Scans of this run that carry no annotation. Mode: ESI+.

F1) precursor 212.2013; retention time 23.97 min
- 100.138(100)
- 141.134(81)
- 152.155(65)
- 194.177(22)
- 195.231(19)
- 154.161(17)
- 169.220(14)
- 151.172(7)
- 166.140(6)
- 136.168(6)
- 124.165(5)
- 122.155(5)
- 138.129(4)
- 176.139(3)
- 142.177(3)
- 109.044(3)
- 180.179(2)
- 60.049(2)
- 156.153(2)
- 193.245(2)
- 167.210(2)

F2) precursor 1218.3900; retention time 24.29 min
- 1174.285(100)
- 842.771(98)
- 1200.218(82)
- 1069.251(76)
- 1158.206(76)
- 976.894(58)
- 1095.362(54)
- 1182.638(53)
- 1179.972(35)
- 679.271(31)
- 1159.016(25)
- 789.737(23)
- 1098.232(23)
- 721.460(22)
- 1116.814(18)
- 1160.042(18)
- 1175.838(17)
- 485.362(17)
- 1019.798(16)
- 917.726(15)
- 1145.785(14)
- 918.635(14)

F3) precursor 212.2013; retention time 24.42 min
- 86.117(100)
- 100.123(52)
- 141.181(48)
- 152.158(31)
- 194.140(21)
- 123.104(14)
- 195.214(12)
- 154.084(11)
- 108.137(5)
- 138.184(4)
- 166.162(3)
- 136.176(3)
- 178.075(3)
- 184.063(3)
- 155.149(3)
- 193.231(3)
- 128.101(3)
- 58.051(2)
- 112.112(2)

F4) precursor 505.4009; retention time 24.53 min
- 505.396(100)
- 496.838(26)
- 487.416(22)
- 497.491(21)
- 488.293(19)
- 447.267(17)
- 445.061(12)
- 417.256(7)
- 253.026(7)
- 299.155(5)
- 469.362(4)
- 461.520(4)
- 405.343(4)
- 333.226(4)
- 489.108(4)
- 363.400(4)
- 391.067(4)
- 295.213(4)
- 448.147(4)
- 355.126(3)
- 407.280(3)
- 265.211(3)

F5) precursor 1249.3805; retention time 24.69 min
- 237.080(100)
- 238.081(12)
- 223.065(11)
- 239.079(9)
- 92.939(6)
- 931.119(6)
- 500.365(6)
- 423.859(5)
- 279.241(5)
- 876.607(5)
- 809.346(5)
- 114.103(5)
- 123.159(4)
- 123.097(4)
- 191.171(4)

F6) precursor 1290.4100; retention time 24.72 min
- 1272.933(100)
- 1229.910(93)
- 1232.803(69)
- 956.011(68)
- 1152.168(66)
- 1227.637(66)
- 1231.223(62)
- 1055.421(60)
- 1114.837(56)
- 409.342(46)
- 1193.921(35)
- 281.171(32)
- 1160.988(23)
- 1206.142(22)
- 1239.814(18)
- 1268.783(16)
- 576.198(15)
- 1253.705(12)
- 778.640(11)
- 987.830(10)
- 1271.101(9)

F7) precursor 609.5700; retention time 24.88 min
- 326.745(100)

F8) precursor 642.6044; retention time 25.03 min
- 642.597(100)
- 625.534(39)
- 607.696(16)
- 624.495(15)
- 264.325(9)
- 584.525(5)
- 583.541(5)
- 582.464(4)
- 606.684(4)
- 557.490(3)
- 433.452(3)
- 431.252(2)
- 585.381(2)
- 327.165(2)
- 484.428(2)
- 287.297(2)
- 284.151(2)
- 558.143(2)
- 537.611(1)
- 586.914(1)
- 381.341(1)
- 597.791(1)

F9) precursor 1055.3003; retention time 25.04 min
- 354.964(100)
- 357.082(47)
- 429.083(44)
- 356.078(43)
- 430.143(42)
- 505.198(29)
- 431.153(29)
- 281.065(29)
- 1039.258(28)
- 504.173(27)
- 503.109(21)
- 282.039(19)
- 1038.204(18)
- 267.068(15)
- 299.093(12)
- 283.080(10)
- 340.979(10)
- 269.060(9)
- 579.151(8)
- 358.885(7)
- 995.994(7)
- 971.286(7)

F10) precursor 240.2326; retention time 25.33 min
- 100.094(100)
- 181.174(91)
- 180.170(40)
- 141.095(30)
- 223.223(21)
- 164.114(20)
- 182.204(19)
- 222.155(15)
- 123.160(14)
- 155.168(7)
- 183.212(6)
- 136.159(5)
- 198.114(4)
- 179.136(4)
- 111.056(3)
- 142.098(3)

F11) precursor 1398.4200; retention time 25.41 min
- 1349.513(100)
- 1348.850(62)
- 1127.199(10)
- 1335.254(4)
- 1347.734(4)
- 1053.381(2)

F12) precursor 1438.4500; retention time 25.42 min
- 1402.186(100)
- 1365.383(71)
- 1375.876(68)
- 875.535(66)
- 1361.085(64)
- 1306.535(49)
- 1296.037(45)
- 1343.905(43)
- 1186.182(39)
- 588.363(38)
- 1420.223(32)
- 1378.387(31)
- 1377.766(27)
- 1386.232(24)
- 1352.875(23)
- 1082.936(22)
- 1208.742(22)
- 1220.906(20)
- 1086.091(17)
- 1391.096(16)
- 1312.866(16)
- 1371.125(14)

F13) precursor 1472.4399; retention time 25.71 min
- 1423.336(100)
- 1422.630(48)
- 1421.857(18)
- 1201.316(7)
- 1200.446(4)
- 1127.382(3)
- 1199.430(2)

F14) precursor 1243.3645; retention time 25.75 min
- 1226.173(100)
- 1227.015(52)
- 1184.020(12)
- 1157.096(10)
- 1126.099(10)
- 1207.776(9)
- 1185.448(9)
- 543.598(9)
- 1190.772(8)
- 1129.889(7)
- 1115.961(6)
- 1094.673(6)
- 1111.821(6)
- 1227.670(6)
- 1009.866(6)
- 738.481(5)
- 602.654(5)
- 988.922(5)
- 1208.943(5)
- 953.928(5)
- 1216.852(5)
- 1182.892(4)

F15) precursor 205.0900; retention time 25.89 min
- 149.011(100)
- 164.138(27)
- 177.118(17)
- 187.128(16)
- 145.130(11)
- 188.178(10)
- 147.072(10)
- 159.158(9)
- 129.112(6)
- 105.088(5)
- 95.116(3)
- 202.023(2)

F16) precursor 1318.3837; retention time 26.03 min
- 1301.172(100)
- 1272.791(84)
- 1234.310(81)
- 1302.152(67)
- 1169.383(62)
- 1261.343(51)
- 1287.295(48)
- 1280.850(47)
- 1277.704(43)
- 985.788(42)
- 1084.778(41)
- 1048.173(41)
- 766.627(25)
- 1266.276(25)
- 1059.818(24)
- 1270.117(23)
- 1304.134(22)
- 935.062(22)
- 1258.284(21)
- 630.786(20)
- 1283.212(18)
- 1164.994(17)

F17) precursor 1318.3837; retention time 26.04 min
- 1300.020(100)
- 1301.022(83)
- 1152.262(40)
- 514.421(36)
- 1236.212(31)
- 1116.510(29)
- 497.762(28)
- 1274.360(25)
- 1150.840(23)
- 1255.959(23)
- 1011.400(23)
- 1014.672(21)
- 994.125(21)
- 1280.018(19)
- 1093.734(19)
- 1185.468(18)
- 1073.381(16)
- 1260.704(14)
- 1265.360(14)
- 956.614(12)
- 1282.122(12)
- 357.290(12)

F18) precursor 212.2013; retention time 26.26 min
- 100.125(100)
- 141.149(95)
- 152.121(70)
- 153.122(43)
- 194.210(34)
- 123.165(32)
- 154.148(19)
- 170.189(18)
- 195.204(18)
- 108.078(16)
- 127.138(13)
- 126.150(12)
- 169.204(9)
- 136.007(9)
- 166.175(8)
- 124.130(7)
- 151.161(6)
- 137.161(6)
- 128.106(4)
- 179.035(4)
- 148.156(3)
- 112.154(3)

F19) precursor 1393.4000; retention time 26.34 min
- 1374.983(100)
- 1334.902(50)
- 1328.355(42)
- 1346.060(32)
- 1376.482(31)
- 1364.677(29)
- 1347.497(23)
- 1350.250(22)
- 1299.130(22)
- 1250.380(18)
- 698.785(17)
- 429.328(17)
- 1045.833(15)
- 1333.703(14)
- 296.359(12)
- 488.473(12)
- 1357.659(11)
- 1308.397(11)
- 1373.139(11)
- 1107.926(10)
- 1275.482(10)
- 1289.223(9)

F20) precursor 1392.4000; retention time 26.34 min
- 1374.126(100)
- 1375.254(74)
- 557.524(42)
- 1356.429(33)
- 1345.488(30)
- 1334.366(28)
- 1327.098(27)
- 1297.070(26)
- 433.326(26)
- 1307.713(26)
- 1319.139(25)
- 1336.131(23)
- 1350.973(21)
- 811.762(20)
- 941.854(20)
- 1043.919(20)
- 1189.437(19)
- 1329.042(18)
- 1326.217(17)
- 1386.930(17)
- 1242.157(17)
- 1376.188(16)

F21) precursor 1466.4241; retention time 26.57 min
- 1449.066(100)
- 1090.397(65)
- 1449.963(64)
- 1431.975(63)
- 1191.794(55)
- 1406.099(54)
- 1292.936(49)
- 1249.458(47)
- 890.429(39)
- 1439.433(36)
- 1154.773(36)
- 1150.119(34)
- 1434.191(34)
- 1276.938(34)
- 1121.329(34)
- 884.199(33)
- 1316.510(33)
- 1413.373(33)
- 1377.877(32)
- 1103.881(30)
- 1345.704(24)
- 1101.022(24)

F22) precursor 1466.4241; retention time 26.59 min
- 1406.257(100)
- 1448.855(95)
- 1381.128(80)
- 1408.338(78)
- 1447.345(62)
- 1369.555(60)
- 1166.181(60)
- 1081.945(58)
- 1404.779(57)
- 1409.328(57)
- 1389.724(56)
- 882.698(55)
- 1323.079(53)
- 1388.598(51)
- 815.738(45)
- 297.246(41)
- 1365.051(39)
- 1190.180(38)
- 1122.165(37)
- 1337.764(36)
- 978.886(36)
- 1357.060(33)

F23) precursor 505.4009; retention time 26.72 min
- 496.827(100)
- 487.365(83)
- 253.124(52)
- 488.357(51)
- 445.192(49)
- 447.215(42)
- 497.477(41)
- 267.009(26)
- 420.429(18)
- 469.027(14)
- 446.126(14)
- 350.111(12)
- 477.271(11)
- 411.223(10)
- 319.187(10)
- 355.375(10)
- 464.053(10)
- 470.145(9)
- 370.853(9)
- 269.107(9)
- 418.374(8)
- 417.177(8)

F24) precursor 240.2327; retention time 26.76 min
- 100.112(100)
- 180.133(31)
- 141.172(29)
- 164.156(28)
- 222.170(18)
- 182.237(16)
- 223.224(13)
- 123.107(10)
- 183.219(6)
- 142.143(6)
- 140.174(6)
- 150.116(4)
- 83.098(3)
- 163.171(3)
- 134.171(2)
- 136.100(2)
- 170.145(2)

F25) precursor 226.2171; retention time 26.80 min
- 226.213(100)
- 166.099(30)
- 100.090(30)
- 86.120(26)
- 167.165(22)
- 141.136(16)
- 168.180(10)
- 150.197(6)
- 208.203(5)
- 209.180(3)
- 169.103(2)
- 180.156(1)
- 165.112(1)
- 155.165(1)
- 138.099(1)
- 126.112(1)
- 69.095(1)
- 185.006(1)

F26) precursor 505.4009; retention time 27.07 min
- 505.401(100)
- 488.273(77)
- 487.285(35)
- 496.834(35)
- 445.154(18)
- 497.447(16)
- 253.035(12)
- 283.065(9)
- 447.151(8)
- 267.197(7)
- 282.124(6)
- 448.263(6)
- 269.029(6)
- 355.157(5)
- 280.933(5)
- 446.314(4)
- 463.315(4)
- 421.212(4)
- 444.267(3)
- 313.314(3)
- 469.525(3)
- 461.385(3)

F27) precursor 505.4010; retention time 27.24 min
- 505.405(100)
- 497.050(44)
- 487.330(43)
- 488.385(15)
- 445.176(15)
- 447.245(12)
- 253.080(9)
- 393.115(6)
- 283.087(6)
- 420.092(5)
- 446.181(5)
- 282.093(4)
- 355.416(4)
- 470.487(4)
- 448.172(4)
- 269.027(4)
- 443.398(4)
- 489.278(4)
- 464.338(3)
- 266.984(3)
- 211.252(3)
- 301.086(3)

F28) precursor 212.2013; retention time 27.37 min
- 100.109(100)
- 152.124(54)
- 153.104(37)
- 194.131(20)
- 127.145(19)
- 195.186(18)
- 170.187(12)
- 108.083(12)
- 155.188(11)
- 58.043(10)
- 169.202(8)
- 142.136(7)
- 180.226(5)
- 136.129(4)
- 166.143(4)
- 179.162(4)
- 178.195(4)
- 112.123(4)
- 111.108(3)
- 183.188(3)
- 193.204(3)
- 177.218(2)

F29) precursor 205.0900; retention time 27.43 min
- 149.010(100)
- 164.011(19)
- 177.137(15)
- 187.132(7)
- 175.196(7)
- 159.112(6)
- 107.052(5)
- 201.167(4)
- 163.135(4)
- 161.148(3)
- 57.081(3)
- 123.129(3)
- 188.137(3)
- 144.143(2)

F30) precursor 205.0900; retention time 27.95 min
- 149.082(100)
- 109.135(36)
- 135.067(24)
- 121.129(19)
- 123.163(18)
- 95.101(17)
- 93.108(15)
- 177.079(14)
- 107.145(14)
- 163.194(11)
- 83.120(6)
- 145.140(5)
- 133.045(3)
- 164.033(3)
- 161.114(3)
- 119.136(2)
- 160.080(2)

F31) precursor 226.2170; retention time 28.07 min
- 100.115(100)
- 86.074(91)
- 166.129(89)
- 167.193(68)
- 141.098(55)
- 208.146(17)
- 150.108(15)
- 209.130(14)
- 184.182(12)
- 169.198(10)
- 155.136(5)
- 140.117(4)
- 165.189(4)
- 126.067(4)
- 144.187(3)
- 154.183(2)
- 180.115(2)

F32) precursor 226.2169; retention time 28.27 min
- 100.117(100)
- 167.130(86)
- 166.126(70)
- 141.131(62)
- 168.131(36)
- 150.185(22)
- 123.131(21)
- 208.254(20)
- 169.212(10)
- 184.011(10)
- 209.256(8)
- 69.068(3)

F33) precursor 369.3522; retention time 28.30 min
- 369.354(100)
- 243.221(60)
- 233.213(43)
- 161.141(43)
- 287.273(39)
- 135.119(35)
- 259.245(33)
- 203.184(32)
- 257.247(31)
- 189.153(29)
- 147.099(29)
- 175.160(25)
- 273.262(24)
- 215.175(24)
- 149.137(22)
- 229.192(18)
- 219.216(16)
- 247.241(15)
- 205.189(13)
- 217.180(12)
- 313.281(11)
- 163.170(10)

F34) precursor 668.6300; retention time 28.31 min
- 370.383(100)
- 371.363(65)
- 369.409(28)
- 651.599(11)
- 650.679(7)
- 659.735(6)
- 283.285(5)
- 311.325(5)
- 608.399(4)
- 633.272(3)

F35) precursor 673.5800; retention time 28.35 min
- 303.263(100)
- 304.207(76)
- 305.205(5)
- 370.370(3)
- 369.344(2)

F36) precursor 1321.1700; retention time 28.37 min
- 1303.518(100)
- 1261.086(57)
- 1263.440(42)
- 1302.300(41)
- 1268.062(37)
- 1278.152(31)
- 1235.928(26)
- 1161.333(25)
- 955.674(23)
- 1104.129(20)
- 1207.638(16)
- 1304.270(16)
- 1232.466(15)
- 1305.170(14)
- 1022.959(14)
- 1231.779(11)
- 1233.210(10)
- 1306.388(10)
- 1261.808(9)
- 1269.953(9)
- 1249.325(9)
- 1177.100(8)

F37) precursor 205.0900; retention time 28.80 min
- 149.059(100)
- 187.135(35)
- 163.994(19)
- 163.148(12)
- 145.019(12)
- 146.957(6)
- 159.110(6)
- 177.122(5)
- 134.065(4)
- 143.128(4)
- 162.055(3)
- 104.099(2)
- 141.148(2)

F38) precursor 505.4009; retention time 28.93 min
- 505.404(100)
- 496.860(34)
- 487.357(24)
- 488.319(23)
- 447.165(21)
- 445.376(18)
- 497.572(16)
- 446.274(8)
- 387.195(6)
- 253.086(6)
- 469.402(5)
- 225.223(5)
- 371.154(5)
- 458.788(4)
- 384.270(4)
- 421.153(4)
- 363.242(4)
- 345.157(4)
- 417.353(4)
- 185.232(4)
- 419.838(4)
- 486.692(4)

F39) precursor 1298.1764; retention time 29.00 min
- 226.947(100)
- 682.010(100)
- 380.181(93)
- 823.351(86)
- 893.765(85)
- 867.711(84)
- 867.886(83)
- 440.227(78)
- 145.886(76)
- 537.286(73)
- 436.519(71)
- 137.053(63)

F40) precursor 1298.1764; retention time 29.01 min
- 1280.339(100)
- 1282.148(44)
- 1281.492(23)
- 673.582(20)
- 1214.097(18)
- 1268.115(17)
- 1252.119(15)
- 674.912(14)
- 1255.594(12)
- 1234.031(12)
- 1115.641(10)
- 1264.138(10)
- 1143.692(9)
- 1241.206(9)
- 1165.808(8)
- 1088.192(8)
- 1248.993(8)
- 676.148(7)
- 1016.958(7)
- 1158.422(7)
- 1239.797(7)
- 1254.708(7)

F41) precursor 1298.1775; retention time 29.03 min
- 885.542(100)
- 1185.466(99)
- 327.964(95)
- 1281.735(94)
- 497.036(94)
- 1142.855(93)
- 673.928(92)
- 293.117(91)
- 295.978(90)
- 114.052(88)
- 522.815(88)
- 164.037(86)
- 210.880(85)
- 219.213(85)
- 403.986(84)
- 1166.701(82)
- 610.175(82)
- 447.961(76)

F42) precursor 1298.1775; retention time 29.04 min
- 1279.053(100)
- 673.752(49)
- 1280.292(43)
- 1267.163(27)
- 1240.115(26)
- 1281.314(22)
- 1269.083(18)
- 1283.485(16)
- 1213.270(16)
- 1209.199(15)
- 1249.177(15)
- 1263.821(14)
- 1238.151(13)
- 562.215(13)
- 557.424(11)
- 1046.554(11)
- 1240.868(9)
- 1252.197(9)

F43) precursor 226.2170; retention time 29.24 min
- 226.219(100)
- 166.085(38)
- 167.162(27)
- 100.117(27)
- 86.092(25)
- 141.100(14)
- 150.143(5)
- 123.108(5)
- 208.187(4)
- 184.135(3)
- 209.257(3)
- 180.223(1)
- 136.064(1)
- 154.129(1)
- 185.026(1)
- 127.159(1)

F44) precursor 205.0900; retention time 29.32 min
- 148.982(100)
- 187.110(24)
- 164.005(19)
- 163.170(17)
- 177.086(17)
- 145.148(11)
- 188.024(8)
- 159.099(6)
- 162.166(4)
- 161.032(4)
- 134.140(4)
- 135.078(2)
- 182.158(2)
- 121.119(2)

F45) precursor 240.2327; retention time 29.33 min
- 181.204(100)
- 100.138(93)
- 180.144(67)
- 223.186(28)
- 141.099(23)
- 86.088(17)
- 222.241(17)
- 182.162(13)
- 198.255(10)
- 183.222(9)
- 194.150(8)
- 142.136(5)
- 124.117(5)
- 135.945(4)
- 179.175(4)
- 168.216(4)
- 140.104(3)
- 152.151(3)
- 127.121(3)
- 197.075(3)
- 136.820(2)
- 125.003(2)

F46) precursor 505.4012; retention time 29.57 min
- 487.575(100)
- 497.561(80)
- 496.900(71)
- 488.409(65)
- 445.156(57)
- 447.361(41)
- 421.116(30)
- 446.245(19)
- 423.189(17)
- 486.756(16)
- 448.249(14)
- 459.332(13)
- 470.326(12)
- 431.429(12)
- 420.279(12)
- 463.197(12)
- 389.266(12)
- 355.166(11)
- 469.183(11)
- 373.120(10)
- 357.241(10)
- 253.128(10)

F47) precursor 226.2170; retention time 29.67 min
- 166.116(100)
- 167.179(66)
- 208.114(16)
- 123.151(14)
- 209.128(11)
- 184.120(7)
- 152.141(2)
- 184.932(2)

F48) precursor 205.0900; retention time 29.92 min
- 149.123(100)
- 164.052(28)
- 187.233(19)
- 147.145(15)
- 145.020(10)
- 159.158(5)
- 105.095(5)
- 131.098(4)
- 178.034(3)
- 150.108(3)
- 121.107(3)
- 93.009(3)
- 177.059(3)

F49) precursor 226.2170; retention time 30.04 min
- 166.078(100)
- 100.112(82)
- 86.102(70)
- 167.165(62)
- 141.100(38)
- 208.210(20)
- 150.107(15)
- 169.184(7)
- 180.181(7)
- 140.159(7)
- 165.172(7)
- 209.097(7)
- 185.102(5)
- 155.172(5)
- 184.183(4)
- 128.121(2)

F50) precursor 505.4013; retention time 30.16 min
- 497.116(100)
- 487.358(38)
- 447.243(31)
- 488.390(30)
- 445.347(30)
- 420.318(17)
- 355.176(11)
- 389.165(10)
- 387.168(8)
- 371.334(6)
- 421.139(6)
- 469.322(5)
- 470.373(5)
- 443.403(5)
- 363.258(5)
- 417.467(5)
- 399.245(5)
- 423.255(5)
- 418.333(5)
- 428.272(4)
- 365.262(4)
- 431.365(4)

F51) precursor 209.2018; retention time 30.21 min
- 182.182(100)
- 152.197(93)
- 191.074(79)
- 149.016(58)
- 139.174(43)
- 167.111(40)
- 124.099(27)
- 166.160(13)
- 113.085(6)

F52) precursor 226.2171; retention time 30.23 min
- 166.140(100)
- 100.067(82)
- 167.196(71)
- 141.117(44)
- 168.189(24)
- 208.175(16)
- 209.207(10)
- 169.158(7)
- 185.009(4)
- 152.104(3)
- 127.117(2)
- 180.195(2)
- 122.129(2)

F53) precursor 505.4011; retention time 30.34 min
- 505.408(100)
- 496.887(37)
- 487.242(21)
- 488.336(19)
- 447.030(17)
- 445.185(15)
- 497.537(14)
- 446.143(7)
- 447.981(6)
- 421.235(5)
- 419.848(5)
- 431.097(5)
- 253.030(5)
- 461.303(5)
- 463.943(4)
- 443.253(4)
- 417.295(4)
- 423.117(4)
- 329.261(4)
- 437.195(4)
- 470.522(4)
- 384.999(3)

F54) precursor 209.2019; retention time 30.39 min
- 182.191(100)
- 191.029(97)
- 152.173(96)
- 149.013(89)
- 192.205(52)
- 139.068(50)
- 167.092(49)
- 153.143(28)
- 166.137(23)
- 147.140(7)
- 163.151(6)
- 168.141(6)
- 111.117(5)

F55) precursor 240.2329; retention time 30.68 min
- 240.231(100)
- 100.119(23)
- 181.166(21)
- 180.098(14)
- 154.143(4)
- 223.257(4)
- 222.267(4)
- 182.194(3)
- 183.211(2)
- 194.224(2)
- 123.158(2)
- 155.135(2)
- 169.179(1)
- 198.214(1)
- 166.202(1)
- 72.107(1)
- 136.123(1)
- 83.112(1)
- 197.191(1)
- 140.170(1)

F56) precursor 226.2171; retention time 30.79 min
- 166.108(100)
- 100.094(75)
- 86.093(73)
- 167.115(63)
- 141.106(40)
- 150.107(19)
- 184.151(13)
- 208.188(13)
- 209.211(9)
- 169.200(7)
- 140.179(6)
- 155.202(6)
- 136.042(4)
- 165.178(4)
- 98.136(3)
- 142.185(3)
- 152.190(3)

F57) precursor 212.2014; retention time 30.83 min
- 72.087(100)
- 141.142(68)
- 152.135(57)
- 153.150(44)
- 195.116(23)
- 194.142(15)
- 170.175(10)
- 124.141(8)
- 155.205(7)
- 57.988(6)
- 142.131(4)
- 166.182(3)
- 125.083(3)
- 138.127(3)
- 148.116(2)
- 171.072(2)

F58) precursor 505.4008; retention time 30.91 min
- 497.067(100)
- 487.307(36)
- 488.436(36)
- 445.190(30)
- 447.196(25)
- 421.061(21)
- 423.216(12)
- 446.062(11)
- 417.301(10)
- 437.098(7)
- 387.197(7)
- 355.131(6)
- 448.292(6)
- 419.946(6)
- 365.216(6)
- 347.275(6)
- 405.272(5)
- 221.164(5)
- 267.100(5)
- 428.280(5)
- 393.298(5)
- 374.840(5)

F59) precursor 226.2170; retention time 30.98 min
- 166.042(100)
- 100.094(64)
- 86.111(54)
- 167.151(53)
- 141.099(37)
- 168.183(16)
- 150.131(13)
- 208.165(8)
- 209.267(8)
- 169.197(5)
- 140.165(4)
- 127.131(3)
- 185.088(2)

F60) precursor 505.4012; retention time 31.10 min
- 505.401(100)
- 496.807(34)
- 487.468(26)
- 445.089(16)
- 447.143(16)
- 497.484(12)
- 488.407(9)
- 420.080(7)
- 446.095(6)
- 448.242(6)
- 271.124(5)
- 387.162(5)
- 469.043(5)
- 420.979(5)
- 424.053(5)
- 423.082(4)
- 463.132(4)
- 355.113(4)
- 311.334(4)
- 333.120(3)
- 464.199(3)
- 431.304(3)

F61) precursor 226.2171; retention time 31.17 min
- 166.116(100)
- 100.115(68)
- 167.182(56)
- 86.113(53)
- 141.096(37)
- 169.208(11)
- 150.193(9)
- 184.184(9)
- 209.216(6)
- 155.196(5)
- 165.198(4)
- 154.015(4)
- 126.160(4)
- 142.181(3)
- 180.206(2)
- 128.150(2)
- 136.167(2)

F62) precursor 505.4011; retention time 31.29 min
- 497.033(100)
- 487.328(75)
- 488.255(56)
- 445.209(47)
- 447.154(46)
- 421.144(16)
- 448.099(14)
- 387.184(11)
- 428.381(11)
- 462.103(11)
- 420.225(11)
- 463.203(10)
- 389.085(10)
- 417.179(9)
- 422.934(9)
- 429.327(9)
- 398.482(9)
- 355.280(9)
- 253.084(9)
- 297.711(9)
- 431.314(9)
- 446.166(9)

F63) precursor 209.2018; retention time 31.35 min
- 182.188(100)
- 191.147(75)
- 149.033(70)
- 139.109(64)
- 152.169(63)
- 192.206(49)
- 167.129(45)
- 124.095(43)
- 153.132(13)

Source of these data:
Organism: Homo sapiens
MS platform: LTQ Velos ETD
Method: LC-MS/MS lipidomics, positive mode
Material: cerebrospinal fluid
Clinical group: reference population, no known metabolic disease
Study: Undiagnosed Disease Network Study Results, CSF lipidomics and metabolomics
